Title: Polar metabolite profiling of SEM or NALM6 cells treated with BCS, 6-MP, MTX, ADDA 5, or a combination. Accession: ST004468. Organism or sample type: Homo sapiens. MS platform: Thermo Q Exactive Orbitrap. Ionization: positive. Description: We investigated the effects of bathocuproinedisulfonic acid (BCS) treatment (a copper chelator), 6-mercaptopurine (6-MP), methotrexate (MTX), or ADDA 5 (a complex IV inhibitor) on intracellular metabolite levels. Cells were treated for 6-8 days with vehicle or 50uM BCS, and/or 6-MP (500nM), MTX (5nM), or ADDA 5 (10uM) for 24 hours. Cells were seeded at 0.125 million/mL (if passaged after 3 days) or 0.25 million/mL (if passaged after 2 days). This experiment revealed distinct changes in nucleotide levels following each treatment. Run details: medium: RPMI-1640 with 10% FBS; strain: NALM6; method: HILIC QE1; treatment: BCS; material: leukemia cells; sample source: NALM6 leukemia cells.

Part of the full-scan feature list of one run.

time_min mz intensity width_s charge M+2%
6.80 226.180 7.6e5 85 - -
6.80 313.102 6.4e5 71 - -
6.80 190.071 6.4e5 39 - -
6.80 235.092 6.0e5 34 - -
6.80 410.082 5.8e5 13 - -
6.80 264.071 5.6e5 35 - -
6.80 104.070 5.6e5 39 - -
6.80 230.113 5.6e5 32 - -
6.80 377.119 4.9e5 30 - -
6.80 298.093 4.9e5 14 - -
6.80 290.086 4.7e5 32 - -
6.80 326.088 4.7e5 19 - -
6.80 463.119 4.0e5 19 - -
6.80 143.045 4.0e5 21 - -
6.80 407.021 3.4e5 32 - -
6.80 426.096 3.4e5 26 - -
6.80 195.122 3.3e5 80 - -
6.80 199.071 3.2e5 30 - -
6.80 273.071 3.2e5 35 - -
6.80 354.083 2.7e5 21 - -
6.80 171.040 2.6e5 61 - -
6.80 331.044 2.6e5 16 - -
6.80 334.113 2.5e5 51 - -
6.80 209.003 2.5e5 22 - -
6.80 181.060 2.5e5 32 - -
6.80 305.133 2.3e5 21 - -
6.80 381.053 2.3e5 18 - -
6.80 380.118 2.2e5 61 - -
6.80 513.146 2.2e5 26 - -
6.80 220.100 2.0e5 11 - -
6.80 303.049 2.0e5 14 - -
6.80 180.086 2.0e5 34 - -
6.80 373.124 1.8e5 50 - -
6.80 292.066 1.8e5 37 - -
6.80 330.081 1.7e5 48 - -
6.80 364.123 1.7e5 37 - -
6.80 360.091 1.6e5 37 - -
6.80 186.039 1.6e5 53 - -
6.80 190.107 1.6e5 51 - -
6.80 350.108 1.5e5 35 - -
6.80 150.127 1.4e5 109 - -
6.80 303.118 1.4e5 48 - -
6.80 312.126 1.4e5 53 - -
6.80 226.071 1.4e5 42 - -
6.80 276.107 1.3e5 10 - -
6.80 237.196 1.3e5 18 - -
6.80 242.113 1.3e5 21 - -
6.80 335.107 1.2e5 11 - -
6.80 325.093 1.2e5 6 - -
6.80 151.086 1.1e5 14 - -
6.80 210.061 9.9e4 11 - -
6.83 271.092 8.3e5 27 - -
6.83 191.066 6.3e5 43 - -
6.83 146.081 3.1e5 29 - -
6.83 237.108 2.2e5 22 - -
6.83 311.087 1.4e5 27 - -
6.83 286.055 1.4e5 27 - -
6.83 359.039 1.2e5 11 - -
6.83 100.039 1.2e5 27 - -
6.91 374.119 2.5e5 66 - -
6.91 428.384 1.5e5 19 - -
6.91 332.061 1.5e5 30 - -
6.91 228.061 1.5e5 22 - -
6.91 147.040 1.2e5 11 - -
6.94 124.093 5.1e5 11 - -
6.94 261.072 3.7e5 26 - -
6.94 88.112 3.5e5 26 - -
6.94 314.097 2.3e5 18 - -
6.94 304.113 2.2e5 75 - -
6.94 118.050 2.1e5 35 - -
6.94 381.038 1.7e5 18 - -
6.94 345.103 1.6e5 13 - -
6.94 418.145 1.6e5 27 - -
6.94 488.151 1.5e5 24 - -
6.94 412.389 1.5e5 37 - -
6.94 419.112 1.4e5 37 - -
6.94 282.132 1.1e5 10 - -
6.96 312.082 1.4e5 11 - -
6.96 298.053 1.0e5 13 - -
6.99 288.071 2.1e5 50 - -
6.99 203.062 1.9e5 23 - -
6.99 346.124 1.5e5 56 - -
6.99 344.058 1.5e5 23 - -
6.99 258.080 1.5e5 24 - -
6.99 202.180 1.4e5 16 - -
6.99 139.119 1.1e5 18 - -
6.99 196.006 9.7e4 26 - -
7.02 171.112 7.8e5 64 - -
7.02 88.076 6.8e5 87 - -
7.02 263.087 5.5e5 27 - -
7.02 75.055 5.2e5 85 - -
7.02 205.068 4.8e5 16 - -
7.02 280.102 3.7e5 42 - -
7.02 254.107 3.3e5 56 - -
7.02 433.108 3.1e5 32 - -
7.02 212.055 2.9e5 45 - -
7.02 349.076 2.4e5 23 - -
7.02 262.103 2.4e5 18 - -
7.02 333.092 2.3e5 48 - -
7.02 378.102 2.0e5 43 - -
7.02 321.129 1.9e5 63 - -
7.02 117.066 1.9e5 31 - -
7.02 167.154 1.7e5 26 - -
7.02 223.092 1.7e5 26 - -
7.02 239.148 1.7e5 21 - -
7.02 349.087 1.5e5 31 - -
7.02 389.118 1.5e5 34 - -
7.02 234.148 1.5e5 31 - -
7.02 391.134 1.5e5 34 - -
7.02 198.149 1.4e5 21 - -
7.02 307.113 1.3e5 26 - -
7.02 410.373 1.3e5 29 - -
7.02 357.140 1.3e5 13 - -
7.02 254.076 1.2e5 13 - -
7.02 316.113 1.2e5 18 - -
7.02 371.058 1.1e5 11 - -
7.02 179.081 1.1e5 16 - -
7.02 194.084 1.0e5 21 - -
7.04 227.102 2.1e5 55 - -
7.04 338.157 1.8e5 80 - -
7.04 299.087 1.3e5 14 - -
7.04 320.060 1.1e5 11 - -
7.07 272.087 6.8e5 18 - -
7.07 392.118 6.8e5 24 - -
7.07 318.081 4.7e5 19 - -
7.07 224.066 4.0e5 16 - -
7.07 319.124 3.8e5 18 - -
7.07 244.190 3.6e5 79 - -
7.07 124.094 2.9e5 8 - -
7.07 301.102 2.4e5 56 - -
7.07 337.030 2.0e5 64 - -
7.07 247.139 1.9e5 21 - -
7.07 663.452 1.8e5 55 - -
7.07 314.084 1.7e5 24 - -
7.07 190.049 1.6e5 69 - -
7.07 243.061 1.5e5 23 - -
7.07 548.228 1.5e5 38 - -
7.07 206.056 1.3e5 8 - -
7.07 385.135 1.3e5 18 - -
7.07 416.129 1.2e5 13 - -
7.07 234.077 1.2e5 10 - -
7.07 269.106 1.1e5 16 - -
7.10 266.087 7.0e5 61 - -
7.10 344.108 6.5e5 18 - -
7.10 366.132 5.6e5 18 1 -
7.10 277.102 5.4e5 27 - -
7.10 232.042 4.8e5 21 - -
7.10 214.032 3.9e5 18 - -
7.10 265.103 3.6e5 29 - -
7.10 343.161 3.4e5 27 - -
7.10 158.044 3.3e5 45 - -
7.10 349.123 2.6e5 26 - -
7.10 213.098 2.6e5 18 - -
7.10 218.065 2.3e5 72 - -
7.10 401.214 2.0e5 34 - -
7.10 174.087 1.9e5 26 - -
7.10 297.069 1.9e5 61 - -
7.10 294.069 1.9e5 18 - -
7.10 300.070 1.9e5 59 - -
7.10 375.198 1.8e5 16 - -
7.10 403.118 1.7e5 50 - -
7.10 228.050 1.4e5 8 - -
7.10 239.095 1.4e5 18 - -
7.10 189.985 1.4e5 23 - -
7.10 260.087 1.4e5 11 - -
7.10 352.087 1.2e5 26 - -
7.10 337.095 1.2e5 6 - -
7.10 335.108 1.1e5 8 - -
7.12 188.055 3.4e5 37 - -
7.12 147.076 3.3e5 24 - -
7.12 176.055 2.0e5 43 - -
7.12 206.066 1.8e5 53 - -
7.12 182.045 1.6e5 39 - -
7.12 469.039 1.4e5 11 - -
7.18 206.102 6.8e5 29 - -
7.18 150.076 5.3e5 21 - -
7.18 340.077 2.0e5 16 - -
7.18 304.102 8.7e4 8 - -
7.20 332.146 2.2e5 34 - -
7.20 162.055 1.5e5 23 - -
7.20 354.227 1.3e5 21 - -
7.20 124.039 1.1e5 13 - -
7.20 237.195 1.1e5 13 - -
7.26 282.117 1.6e5 47 - -
7.26 432.125 1.4e5 14 - -
7.26 202.180 1.2e5 19 - -
7.29 362.083 6.6e5 6 - -
7.29 147.028 6.4e5 39 - -
7.29 124.999 5.4e5 8 - -
7.29 338.098 5.3e5 23 1 -
7.29 107.065 4.9e5 18 - -
7.29 239.139 2.5e5 66 - -
7.29 676.062 2.2e5 13 - -
7.29 361.087 2.1e5 27 - -
7.29 334.075 2.1e5 26 - -
7.29 456.070 2.0e5 37 - -
7.29 537.191 1.7e5 72 - -
7.29 291.068 1.5e5 13 - -
7.29 378.150 1.3e5 8 - -
7.29 130.159 1.2e5 11 - -
